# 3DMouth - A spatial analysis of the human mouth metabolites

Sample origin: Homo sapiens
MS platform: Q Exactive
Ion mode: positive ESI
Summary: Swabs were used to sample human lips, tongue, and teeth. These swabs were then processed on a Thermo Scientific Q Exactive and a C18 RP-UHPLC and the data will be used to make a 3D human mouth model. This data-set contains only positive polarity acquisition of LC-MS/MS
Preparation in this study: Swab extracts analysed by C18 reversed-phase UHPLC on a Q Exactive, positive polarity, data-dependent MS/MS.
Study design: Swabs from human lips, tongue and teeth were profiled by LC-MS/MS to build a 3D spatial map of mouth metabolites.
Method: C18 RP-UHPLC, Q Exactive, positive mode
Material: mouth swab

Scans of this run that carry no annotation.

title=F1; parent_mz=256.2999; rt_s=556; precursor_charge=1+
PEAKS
144.1746,14.6
145.1781,1.6
186.2218,0.9
256.2996,100.0
$$$$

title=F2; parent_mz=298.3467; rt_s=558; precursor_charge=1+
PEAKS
85.1017,0.5
102.1280,2.1
123.0915,0.6
184.2062,0.5
186.2215,23.1
187.2249,3.7
214.2524,0.7
298.3464,100.0
$$$$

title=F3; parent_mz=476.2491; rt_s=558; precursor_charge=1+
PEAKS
83.0499,2.9
90.9776,3.4
98.9846,42.1
111.0455,10.0
155.0702,60.6
156.0751,3.4
173.0833,17.0
200.2371,100.0
201.2407,23.0
217.1103,10.9
389.1841,7.2
403.2473,3.0
433.2075,57.9
434.2175,11.8
$$$$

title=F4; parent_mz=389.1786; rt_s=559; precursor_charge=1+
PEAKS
83.0496,4.6
111.0443,11.7
127.0770,3.9
129.0548,4.9
149.0233,100.0
155.0701,76.1
156.0738,8.6
167.0337,12.4
173.0807,25.4
174.0871,3.2
217.1066,13.5
261.1332,4.5
345.1382,8.9
389.1802,33.5
$$$$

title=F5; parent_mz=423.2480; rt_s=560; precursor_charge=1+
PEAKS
89.0602,73.6
116.9735,36.8
133.0860,35.0
158.9954,31.0
173.0107,54.0
174.9905,82.0
177.0082,43.0
189.0056,92.0
203.0211,32.6
359.2084,100.0
360.2122,27.9
361.2051,30.2
377.2206,82.1
379.3057,31.6
$$$$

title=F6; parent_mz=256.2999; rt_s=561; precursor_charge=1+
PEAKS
144.1746,15.3
145.1781,1.6
186.2215,0.8
256.2995,100.0
$$$$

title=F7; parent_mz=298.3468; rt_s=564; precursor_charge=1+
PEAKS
102.1281,1.9
184.2053,0.6
186.2215,21.1
187.2248,3.4
214.2523,0.7
298.3464,100.0
$$$$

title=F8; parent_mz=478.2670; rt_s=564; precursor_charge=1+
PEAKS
98.9846,100.0
111.0451,3.0
147.9205,2.6
155.0723,23.9
156.0761,4.5
173.0829,5.2
200.2371,18.6
201.2421,7.9
217.1091,3.4
242.2886,2.6
411.1689,3.8
433.2073,24.3
434.2211,3.8
478.2662,7.2
$$$$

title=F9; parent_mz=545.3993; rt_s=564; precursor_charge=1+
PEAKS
116.1449,2.5
200.2109,3.1
200.2371,100.0
201.2406,14.5
270.3151,13.7
271.3236,3.0
284.8188,2.3
$$$$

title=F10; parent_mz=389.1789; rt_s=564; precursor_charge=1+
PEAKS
83.0497,8.4
105.0714,3.2
111.0444,15.1
127.0768,3.7
129.0550,5.6
149.0233,100.0
155.0702,87.1
156.0758,8.3
167.0338,10.1
173.0809,28.0
217.1070,17.0
261.1371,4.2
345.1389,8.5
389.1795,32.0
$$$$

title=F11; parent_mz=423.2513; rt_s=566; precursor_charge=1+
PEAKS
89.0601,100.0
133.0875,62.7
158.9973,31.6
173.0131,46.6
174.9899,68.8
176.9883,29.0
177.0081,40.9
189.0055,80.1
203.0244,37.8
239.1526,32.5
341.2048,28.7
359.2089,91.2
361.2121,29.2
377.2200,89.0
$$$$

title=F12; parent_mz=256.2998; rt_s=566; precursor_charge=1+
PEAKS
144.1746,14.1
145.1781,1.6
186.2216,0.8
256.2995,100.0
$$$$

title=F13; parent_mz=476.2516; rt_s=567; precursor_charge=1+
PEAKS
87.0927,2.9
98.9853,8.2
111.0456,8.1
116.1441,2.6
130.1600,3.8
155.0700,66.6
173.0812,14.3
200.2371,100.0
201.2436,24.8
217.1102,11.6
261.1371,2.6
389.1884,7.4
433.2064,55.1
434.2084,19.3
$$$$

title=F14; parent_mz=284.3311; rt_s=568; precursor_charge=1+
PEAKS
99.0819,4.6
116.9721,7.0
186.2216,25.6
187.2256,3.8
210.8870,2.5
228.8945,3.6
233.8997,17.3
238.8782,7.0
251.9111,3.7
256.8903,3.5
261.8947,15.2
262.8961,2.5
279.9053,3.3
284.3305,100.0
$$$$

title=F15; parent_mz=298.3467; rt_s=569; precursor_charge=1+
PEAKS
85.1017,0.5
102.1280,2.2
184.2061,0.6
186.2215,21.9
187.2249,3.5
214.2529,0.7
298.3463,100.0
$$$$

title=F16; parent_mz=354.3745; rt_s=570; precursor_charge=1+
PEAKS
87.0454,2.4
88.0770,1.9
88.1131,0.8
89.0608,0.8
102.0926,1.6
103.0768,1.8
137.0727,2.0
147.1023,0.6
283.1775,0.8
284.2655,0.9
284.2945,17.3
285.2978,4.0
308.9033,0.8
354.3727,100.0
$$$$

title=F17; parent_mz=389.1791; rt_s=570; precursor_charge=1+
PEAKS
83.0505,9.8
101.0612,3.9
111.0442,16.7
127.0755,6.2
129.0563,6.5
149.0233,97.7
155.0702,100.0
156.0758,8.2
167.0337,10.2
173.0808,32.6
217.1069,14.8
261.1378,4.3
345.1383,8.3
389.1802,34.8
$$$$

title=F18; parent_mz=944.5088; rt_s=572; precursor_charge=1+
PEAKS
89.0602,12.4
91.0588,4.4
95.0174,8.5
103.0757,100.0
104.0802,6.4
133.0874,5.4
147.0491,6.1
147.1014,15.7
225.0448,3.5
299.0667,6.5
$$$$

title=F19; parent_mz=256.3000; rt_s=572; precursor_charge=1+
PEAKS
144.1746,14.9
145.1782,1.6
186.2217,0.7
256.2995,100.0
$$$$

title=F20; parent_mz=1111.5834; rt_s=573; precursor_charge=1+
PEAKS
87.0452,4.5
89.0611,10.5
91.0587,4.2
95.0174,7.7
103.0758,100.0
104.0803,5.2
133.0879,4.5
147.0489,5.8
147.1014,14.3
225.0464,4.1
$$$$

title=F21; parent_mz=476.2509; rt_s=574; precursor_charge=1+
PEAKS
87.0929,2.1
111.0448,2.6
116.1446,2.5
127.0763,2.1
155.0701,39.3
173.0832,12.7
200.2371,100.0
201.2437,18.5
217.1102,8.9
389.1862,6.8
433.2071,46.3
434.2190,8.4
$$$$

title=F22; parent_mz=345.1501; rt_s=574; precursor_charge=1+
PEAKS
83.0617,1.2
104.0418,1.0
106.0264,1.1
151.0884,7.4
155.0721,7.5
173.0831,4.8
200.8414,1.2
283.2308,1.7
345.1517,100.0
$$$$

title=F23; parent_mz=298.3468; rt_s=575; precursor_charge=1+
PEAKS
85.1017,0.7
102.1280,2.3
184.2059,0.6
186.2215,23.2
187.2249,3.5
214.2526,0.9
298.3465,100.0
$$$$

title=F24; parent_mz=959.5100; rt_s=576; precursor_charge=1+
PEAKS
87.0452,2.4
89.0612,12.8
91.0588,5.2
95.0165,8.7
103.0757,100.0
104.0802,3.8
133.0876,6.1
147.0490,7.1
147.1035,19.3
225.0466,4.9
285.0130,2.3
299.0611,7.4
309.2836,5.0
$$$$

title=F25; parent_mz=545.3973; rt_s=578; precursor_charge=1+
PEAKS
112.0884,2.6
200.2110,3.0
200.2372,100.0
201.2404,15.0
270.3158,13.8
271.3225,2.5
$$$$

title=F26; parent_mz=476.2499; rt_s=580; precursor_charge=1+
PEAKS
85.0771,2.9
98.9846,29.2
111.0456,5.4
130.1604,2.8
155.0702,45.5
156.0751,2.3
173.0812,10.2
200.2371,100.0
201.2406,18.5
217.1105,7.5
389.1888,8.1
433.2068,31.4
434.2184,8.0
$$$$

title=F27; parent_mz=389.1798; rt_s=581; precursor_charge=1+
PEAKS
83.0498,7.1
111.0443,14.3
127.0756,4.5
129.0547,6.1
149.0233,81.5
155.0702,100.0
156.0733,9.9
167.0341,9.0
173.0808,33.7
174.0841,3.6
217.1069,17.3
261.1327,4.5
345.1303,4.4
389.1803,39.1
$$$$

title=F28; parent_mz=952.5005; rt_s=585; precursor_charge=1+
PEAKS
87.0454,5.5
89.0602,13.7
91.0587,6.8
91.9273,2.6
95.0166,10.1
103.0757,100.0
104.0803,5.9
133.0862,7.9
147.0491,7.5
147.1016,21.7
225.0466,5.8
227.0237,2.6
285.0120,2.2
299.0639,3.5
$$$$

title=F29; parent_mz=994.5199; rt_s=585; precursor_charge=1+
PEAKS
87.0456,3.9
89.0613,10.7
91.0589,4.6
95.0176,6.7
103.0771,100.0
104.0803,4.7
133.0879,6.7
147.0494,7.3
147.1039,18.1
167.0579,2.9
225.0428,6.3
299.0667,4.3
$$$$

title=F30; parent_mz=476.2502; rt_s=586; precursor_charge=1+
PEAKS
85.0774,5.2
91.9252,2.5
98.9846,43.4
111.0448,4.0
130.1600,2.6
155.0701,47.6
173.0809,12.3
199.1016,2.0
200.2372,100.0
201.2436,20.0
217.1104,10.2
389.1872,7.0
433.2073,30.3
434.2085,10.7
$$$$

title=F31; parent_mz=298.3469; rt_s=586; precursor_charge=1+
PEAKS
85.1017,0.6
102.1281,1.9
184.2057,0.6
186.2215,22.0
187.2248,3.2
214.2536,0.7
298.3464,100.0
$$$$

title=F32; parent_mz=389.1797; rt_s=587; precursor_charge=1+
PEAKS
83.0497,8.6
111.0443,15.1
127.0755,5.6
129.0547,6.1
149.0233,79.0
155.0701,100.0
156.0737,9.0
167.0339,8.1
173.0808,32.3
174.0848,4.1
217.1070,17.1
261.1328,5.5
345.1558,3.9
389.1803,35.5
$$$$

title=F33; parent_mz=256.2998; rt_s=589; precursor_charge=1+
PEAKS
144.1747,14.4
145.1781,1.4
186.2217,0.8
256.2996,100.0
$$$$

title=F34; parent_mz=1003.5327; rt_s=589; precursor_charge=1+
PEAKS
87.0450,3.6
89.0602,15.1
91.0588,6.8
91.9264,2.4
95.0174,9.6
103.0757,100.0
104.0802,5.8
133.0876,6.1
145.0692,2.4
147.0474,7.6
147.1015,19.0
195.0521,3.4
225.0455,5.6
299.0672,6.3
$$$$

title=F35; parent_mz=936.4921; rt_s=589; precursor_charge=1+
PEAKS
87.0453,3.6
89.0612,14.1
91.0587,5.2
95.0165,6.9
103.0757,100.0
104.0802,4.2
133.0863,6.7
147.0471,8.7
147.1015,17.2
225.0420,7.4
299.0663,5.5
$$$$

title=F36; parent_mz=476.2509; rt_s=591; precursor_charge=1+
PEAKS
85.0771,2.7
98.9847,8.0
111.0451,2.0
116.1447,2.2
155.0703,37.9
173.0810,8.2
200.2372,100.0
201.2405,18.9
217.1107,5.7
389.1873,4.8
433.2065,24.5
434.2186,5.9
$$$$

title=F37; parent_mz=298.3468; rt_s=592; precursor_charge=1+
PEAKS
85.1017,0.7
102.1281,2.0
186.2216,21.8
187.2249,3.4
214.2529,0.7
298.3465,100.0
$$$$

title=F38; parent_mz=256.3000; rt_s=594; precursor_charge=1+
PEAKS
144.1746,14.6
145.1781,1.7
186.2214,0.9
256.2996,100.0
$$$$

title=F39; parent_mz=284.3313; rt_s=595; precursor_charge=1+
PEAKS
99.0819,3.6
102.1293,2.0
116.9735,4.0
172.2079,1.5
186.2215,25.0
187.2276,4.1
210.8865,1.5
228.8979,1.7
233.8994,8.4
238.8827,3.9
251.9140,1.7
256.8931,1.5
261.8948,9.1
284.3306,100.0
$$$$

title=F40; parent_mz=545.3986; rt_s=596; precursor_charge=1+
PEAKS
112.0886,2.8
114.1041,2.2
116.1449,2.3
200.2118,2.9
200.2372,100.0
201.2405,15.5
270.3153,16.1
271.3237,3.4
$$$$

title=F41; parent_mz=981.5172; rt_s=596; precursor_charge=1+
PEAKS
87.0455,5.1
89.0612,12.3
91.0590,4.4
95.0164,8.2
103.0758,100.0
104.0803,6.4
117.0927,2.2
133.0877,6.1
145.0696,2.2
147.0475,7.4
147.1015,19.3
167.0576,4.3
225.0465,5.8
299.0673,4.5
$$$$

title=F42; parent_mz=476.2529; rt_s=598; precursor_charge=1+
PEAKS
98.9855,4.1
111.0448,2.9
130.1604,2.1
155.0702,25.7
173.0836,6.4
200.2373,100.0
201.2407,25.3
217.1103,4.8
389.1872,5.5
433.2072,26.3
434.2195,7.5
$$$$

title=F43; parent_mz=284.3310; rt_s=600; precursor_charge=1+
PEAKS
99.0809,3.6
102.1292,1.7
116.9723,2.3
172.2082,1.9
186.2216,26.3
187.2252,3.9
210.8870,1.1
228.8981,1.2
233.8999,5.8
238.8827,2.3
251.9151,1.4
256.8933,1.1
261.8947,5.5
284.3307,100.0
$$$$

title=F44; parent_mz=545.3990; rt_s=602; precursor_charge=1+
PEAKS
112.0870,3.0
114.1030,3.8
116.1450,3.4
200.2372,100.0
201.2406,15.7
270.3153,16.7
271.3187,3.1
$$$$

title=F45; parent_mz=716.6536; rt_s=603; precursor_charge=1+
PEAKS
87.0450,5.8
89.0611,18.3
91.0584,4.8
95.0170,5.5
103.0757,100.0
147.0481,4.9
147.1031,9.5
219.7624,4.3
225.0449,6.5
226.0242,4.2
270.3202,27.6
428.9431,4.4
498.2054,4.8
708.8773,4.8
$$$$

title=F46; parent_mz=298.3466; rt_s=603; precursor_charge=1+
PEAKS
85.1017,0.6
102.1281,2.1
184.2057,0.7
186.2216,23.6
187.2249,3.8
214.2525,0.8
298.3465,100.0
$$$$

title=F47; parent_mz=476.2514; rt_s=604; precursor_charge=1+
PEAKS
98.9853,2.1
111.0455,3.4
130.1608,3.8
155.0703,28.4
173.0836,6.1
200.2110,3.7
200.2373,100.0
201.2406,24.3
217.1108,6.5
389.1893,4.0
433.2065,21.5
434.2182,5.4
$$$$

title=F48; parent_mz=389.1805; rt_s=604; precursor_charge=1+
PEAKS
83.0497,7.7
101.0602,3.8
111.0444,15.1
127.0754,6.1
129.0547,5.1
149.0233,80.3
155.0702,100.0
156.0736,11.2
167.0337,9.1
173.0808,30.8
217.1069,16.6
261.1337,4.4
345.1320,5.6
389.1803,34.4
$$$$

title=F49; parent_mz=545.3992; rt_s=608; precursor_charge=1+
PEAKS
112.0886,2.9
114.1030,3.5
116.1450,2.2
200.2372,100.0
201.2406,13.8
270.3152,15.5
271.3231,2.8
$$$$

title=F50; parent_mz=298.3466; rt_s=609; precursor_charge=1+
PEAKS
85.1017,0.5
102.1280,2.1
184.2059,0.5
186.2216,22.2
187.2250,3.5
214.2526,0.8
298.3465,100.0
$$$$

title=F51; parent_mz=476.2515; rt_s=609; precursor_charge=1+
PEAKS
85.0769,3.1
111.0451,2.0
130.1605,3.9
155.0702,32.0
173.0810,12.3
200.2372,100.0
201.2405,20.3
217.1103,4.4
433.2061,23.1
434.2184,5.4
$$$$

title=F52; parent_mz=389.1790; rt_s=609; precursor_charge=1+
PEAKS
83.0497,7.5
83.0860,3.0
111.0444,16.6
127.0756,4.6
129.0548,5.8
149.0233,82.9
155.0702,100.0
156.0734,10.4
167.0340,6.7
173.0809,28.9
217.1069,17.2
261.1320,3.9
345.1323,5.4
389.1801,31.4
$$$$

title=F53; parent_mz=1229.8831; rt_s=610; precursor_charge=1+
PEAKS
89.0611,12.9
91.0585,3.1
95.0171,4.8
103.0758,100.0
104.0798,3.6
133.0876,3.3
147.0488,3.4
147.1015,15.3
299.0662,2.6
310.2852,2.3
447.3609,2.9
717.0925,2.5
857.8721,2.6
1229.8846,56.2
$$$$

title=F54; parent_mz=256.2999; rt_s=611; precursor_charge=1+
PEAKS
144.1746,15.6
145.1780,1.8
186.2214,0.8
256.2995,100.0
$$$$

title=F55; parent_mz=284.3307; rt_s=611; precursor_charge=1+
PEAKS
99.0819,3.5
102.1281,2.1
116.9736,1.4
136.0886,1.2
163.1002,1.1
172.2086,1.6
186.2215,24.2
187.2249,3.4
202.1122,1.2
233.8996,3.9
238.8822,1.6
243.1392,1.4
261.8944,4.1
284.3307,100.0
$$$$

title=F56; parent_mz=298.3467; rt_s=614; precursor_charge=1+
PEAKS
102.1281,2.2
186.2216,22.1
187.2249,3.1
214.2524,0.7
298.3466,100.0
$$$$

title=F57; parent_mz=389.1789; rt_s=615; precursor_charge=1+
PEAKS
83.0496,7.8
101.0612,3.8
111.0444,15.5
127.0757,6.8
129.0546,7.0
149.0234,85.9
155.0703,100.0
156.0738,10.4
167.0339,7.6
173.0809,32.8
217.1071,17.2
261.1374,3.6
345.1387,6.2
389.1801,34.1
$$$$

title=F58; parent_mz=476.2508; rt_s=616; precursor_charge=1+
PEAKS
111.0450,2.4
130.1606,2.6
155.0701,34.4
173.0832,8.7
200.2372,100.0
201.2407,24.6
217.1071,8.1
389.1876,4.4
433.2051,26.0
434.2180,6.9
$$$$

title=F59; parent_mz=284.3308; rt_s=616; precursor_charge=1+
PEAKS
99.0820,3.8
102.1283,2.1
116.9721,2.1
161.0843,1.0
172.2084,1.6
184.2083,1.2
186.2217,24.5
187.2256,3.6
233.8998,5.1
238.8828,2.6
251.9153,1.1
256.8924,1.1
261.8947,4.3
284.3307,100.0
$$$$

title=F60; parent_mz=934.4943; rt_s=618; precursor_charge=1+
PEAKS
87.0455,2.8
89.0614,10.7
91.0590,6.6
95.0174,5.8
103.0771,100.0
104.0805,6.8
133.0883,7.5
147.0495,6.6
147.1038,20.9
225.0470,5.9
227.0246,2.7
270.3204,13.0
271.3238,9.0
299.0666,4.5
$$$$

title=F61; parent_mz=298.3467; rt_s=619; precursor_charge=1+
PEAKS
85.1019,0.6
102.1280,2.2
184.2057,0.5
186.2216,22.1
187.2251,3.4
214.2526,0.7
298.3466,100.0
$$$$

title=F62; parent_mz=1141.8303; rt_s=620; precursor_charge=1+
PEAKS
87.0451,3.7
89.0612,9.5
95.0172,6.7
103.0758,100.0
104.0797,2.9
117.0920,2.6
133.0876,8.7
147.0488,6.6
147.1017,16.9
191.0750,2.2
225.0447,2.5
227.0249,2.6
1102.8958,2.0
1141.8339,51.8
$$$$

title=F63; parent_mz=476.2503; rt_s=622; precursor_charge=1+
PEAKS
111.0455,4.4
130.1604,2.3
155.0702,38.9
156.0752,2.0
173.0808,11.6
200.2372,100.0
201.2407,23.8
217.1101,6.3
389.1856,2.7
433.2066,23.1
434.2181,6.8
$$$$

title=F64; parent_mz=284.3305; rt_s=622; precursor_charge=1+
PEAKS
99.0809,2.8
102.1292,2.4
116.9735,1.9
172.2085,1.7
184.2085,1.1
186.2216,25.0
187.2252,3.9
202.1110,1.3
233.8999,5.3
238.8786,2.5
243.1393,1.7
251.9152,1.3
261.8949,4.8
284.3307,100.0
$$$$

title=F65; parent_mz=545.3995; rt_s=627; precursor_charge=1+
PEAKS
114.1040,3.4
116.1450,2.2
200.2119,3.3
200.2372,100.0
201.2407,15.1
270.3152,16.1
271.3226,2.8
$$$$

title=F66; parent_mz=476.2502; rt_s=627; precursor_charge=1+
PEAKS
85.0770,3.5
87.0928,2.0
111.0456,4.9
116.1445,2.4
130.1604,2.1
155.0703,32.6
173.0809,8.7
200.2373,100.0
201.2408,22.2
217.1103,6.6
389.1885,4.4
433.2071,23.9
434.2101,9.7
$$$$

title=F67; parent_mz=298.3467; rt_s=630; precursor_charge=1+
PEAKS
85.1019,0.6
102.1281,2.4
184.2055,0.6
186.2216,23.7
187.2250,3.6
214.2528,0.8
298.3465,100.0
$$$$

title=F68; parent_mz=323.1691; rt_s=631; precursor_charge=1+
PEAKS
90.9780,11.9
101.0611,3.3
110.0725,3.3
111.0443,35.1
129.0563,10.0
130.1598,3.4
155.0703,59.1
156.0756,3.1
173.0809,63.9
174.0869,7.2
199.0969,11.7
217.1069,100.0
218.1104,16.1
261.1378,8.7
$$$$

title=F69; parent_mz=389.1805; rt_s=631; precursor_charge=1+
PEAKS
83.0497,8.0
111.0443,15.0
127.0755,5.7
129.0547,6.0
149.0233,80.4
155.0702,100.0
156.0738,9.1
167.0335,9.4
173.0808,34.9
174.0842,3.8
217.1068,19.0
261.1324,3.3
345.1319,6.7
389.1801,35.1
$$$$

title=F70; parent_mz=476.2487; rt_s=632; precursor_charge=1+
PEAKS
111.0456,7.2
130.1602,4.3
155.0702,38.5
156.0749,2.4
173.0810,11.6
200.2372,100.0
201.2408,26.3
217.1073,11.0
389.1854,2.5
433.2069,30.7
434.2096,9.3
$$$$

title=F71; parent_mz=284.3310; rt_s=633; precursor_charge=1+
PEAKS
85.1025,1.2
99.0809,3.5
102.1292,2.3
110.0729,1.4
116.9735,2.3
172.2085,1.7
186.2215,26.3
187.2250,3.8
202.1123,1.2
233.8997,4.6
238.8792,2.4
243.1391,1.2
261.8943,4.0
284.3307,100.0
$$$$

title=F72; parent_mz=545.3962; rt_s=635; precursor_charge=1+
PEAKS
85.0774,2.4
112.0885,3.0
114.1042,4.0
200.2117,3.4
200.2372,100.0
201.2408,16.6
270.3156,17.2
271.3236,3.7
$$$$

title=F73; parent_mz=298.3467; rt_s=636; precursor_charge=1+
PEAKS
102.1281,2.3
184.2056,0.7
186.2216,22.3
187.2250,3.3
214.2526,0.7
298.3466,100.0
$$$$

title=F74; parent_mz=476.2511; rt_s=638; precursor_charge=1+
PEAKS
85.0773,2.7
111.0454,5.5
155.0701,46.8
173.0833,8.3
200.2372,100.0
201.2408,22.9
217.1075,11.3
389.1854,2.3
433.2067,30.6
434.2165,5.2
$$$$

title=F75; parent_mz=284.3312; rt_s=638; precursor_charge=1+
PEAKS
99.0809,3.6
102.1291,2.2
116.9723,2.3
161.0843,1.3
172.2087,1.8
186.2216,26.0
187.2251,3.4
202.1124,1.1
233.8998,5.9
238.8787,2.4
243.1392,1.6
251.9144,1.4
261.8989,4.3
284.3307,100.0
$$$$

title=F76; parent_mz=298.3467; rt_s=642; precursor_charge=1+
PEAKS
85.1017,0.5
102.1281,2.1
186.2216,20.9
187.2249,3.4
214.2523,0.6
298.3466,100.0
$$$$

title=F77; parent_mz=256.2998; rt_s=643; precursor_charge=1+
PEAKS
144.1747,13.9
145.1781,1.5
186.2217,0.8
256.2996,100.0
$$$$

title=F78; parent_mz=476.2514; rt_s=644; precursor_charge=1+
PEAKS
85.0773,2.2
87.0931,2.2
111.0448,3.2
116.1447,2.1
130.1602,3.8
155.0702,31.2
173.0831,7.3
200.2372,100.0
201.2407,22.2
217.1105,6.1
389.1879,5.0
433.2069,26.5
434.2104,9.0
$$$$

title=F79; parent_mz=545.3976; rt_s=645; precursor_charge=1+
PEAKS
114.1040,2.1
116.1451,2.2
200.2373,100.0
201.2406,14.2
270.3154,14.6
271.3230,2.7
$$$$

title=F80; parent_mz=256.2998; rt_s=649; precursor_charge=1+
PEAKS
144.1746,14.2
145.1782,1.7
186.2216,0.7
256.2996,100.0
$$$$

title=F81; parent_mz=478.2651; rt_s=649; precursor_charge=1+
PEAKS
90.9773,65.9
104.0137,5.4
106.9514,10.7
107.9683,7.8
140.0680,100.0
155.0717,14.1
158.9663,26.9
173.0826,6.2
176.9020,6.5
184.8905,11.1
200.2403,23.9
226.9546,9.6
343.2259,12.6
433.2132,29.9
$$$$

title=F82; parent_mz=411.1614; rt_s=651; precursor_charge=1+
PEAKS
83.0616,0.7
89.0605,0.8
90.9771,7.8
106.9682,0.5
107.9683,0.8
140.0700,3.7
158.9657,0.8
184.8905,2.2
240.2723,1.1
300.2937,2.7
301.1460,2.5
341.9474,0.8
344.8004,0.7
411.1621,100.0
$$$$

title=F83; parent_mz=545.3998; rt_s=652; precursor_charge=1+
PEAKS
116.1452,2.5
200.2372,100.0
201.2406,15.1
270.3153,22.9
271.3190,5.0
$$$$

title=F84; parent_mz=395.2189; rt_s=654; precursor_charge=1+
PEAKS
116.9722,46.3
158.9953,36.0
173.0107,61.3
174.9924,73.6
177.0054,53.0
187.0289,27.6
189.0057,100.0
191.0240,26.6
203.0219,29.2
331.1778,92.0
333.1735,30.9
349.1878,83.3
350.1905,28.1
367.1990,34.4
$$$$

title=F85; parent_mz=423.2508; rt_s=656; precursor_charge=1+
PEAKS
116.9723,49.1
158.9953,25.3
173.0110,54.4
174.9924,58.4
177.0059,47.0
189.0056,86.9
191.0242,22.6
203.0210,27.8
328.8211,24.3
341.1986,25.8
359.2091,100.0
360.2144,27.8
361.2043,24.5
377.2192,74.5
$$$$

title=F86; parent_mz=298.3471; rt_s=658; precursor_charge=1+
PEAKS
123.0933,4.2
155.9749,3.6
186.2215,22.0
197.8909,4.5
208.8877,4.8
215.9024,4.9
220.8848,3.5
233.8994,13.3
234.9037,3.5
235.8958,7.6
253.8851,8.5
276.9028,4.2
294.8832,5.3
298.3465,100.0
$$$$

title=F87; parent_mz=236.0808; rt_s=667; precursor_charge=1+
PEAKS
84.9603,13.9
113.9641,11.1
155.0704,43.6
163.0276,17.6
169.9353,19.4
183.9121,20.6
193.1002,9.7
201.9258,25.8
203.9388,19.0
213.9225,100.0
214.0855,14.5
219.9332,12.0
231.9339,13.4
236.0805,39.3
$$$$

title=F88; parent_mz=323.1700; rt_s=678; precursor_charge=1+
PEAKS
83.0502,2.6
89.0610,6.7
101.0612,3.1
110.0724,3.3
111.0443,28.8
129.0564,10.5
155.0701,61.1
156.0753,3.1
173.0808,60.6
174.0863,7.6
199.0994,8.7
217.1068,100.0
218.1107,11.3
261.1367,6.7
$$$$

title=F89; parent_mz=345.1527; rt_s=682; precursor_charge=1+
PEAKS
84.9606,3.6
111.0452,4.2
113.9645,4.0
155.0724,13.0
173.0824,4.3
253.8846,3.4
298.8209,2.6
304.2923,2.5
322.8677,4.5
345.1520,100.0
$$$$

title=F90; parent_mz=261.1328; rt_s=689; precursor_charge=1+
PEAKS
83.0506,13.6
84.9610,11.9
111.0444,18.5
114.0928,9.4
129.0562,11.2
149.0252,9.5
155.0702,100.0
156.0760,9.9
173.0832,29.7
226.8969,12.2
237.9081,35.2
255.9233,9.7
256.8548,8.9
261.1365,41.8
$$$$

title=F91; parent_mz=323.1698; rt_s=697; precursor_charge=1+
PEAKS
83.0502,2.6
89.0610,7.0
101.0607,3.3
111.0443,31.6
129.0561,11.8
155.0701,49.1
156.0755,2.4
173.0808,56.8
174.0875,8.9
199.0993,7.5
217.1070,100.0
218.1104,13.0
261.1383,10.2
301.9005,2.8
$$$$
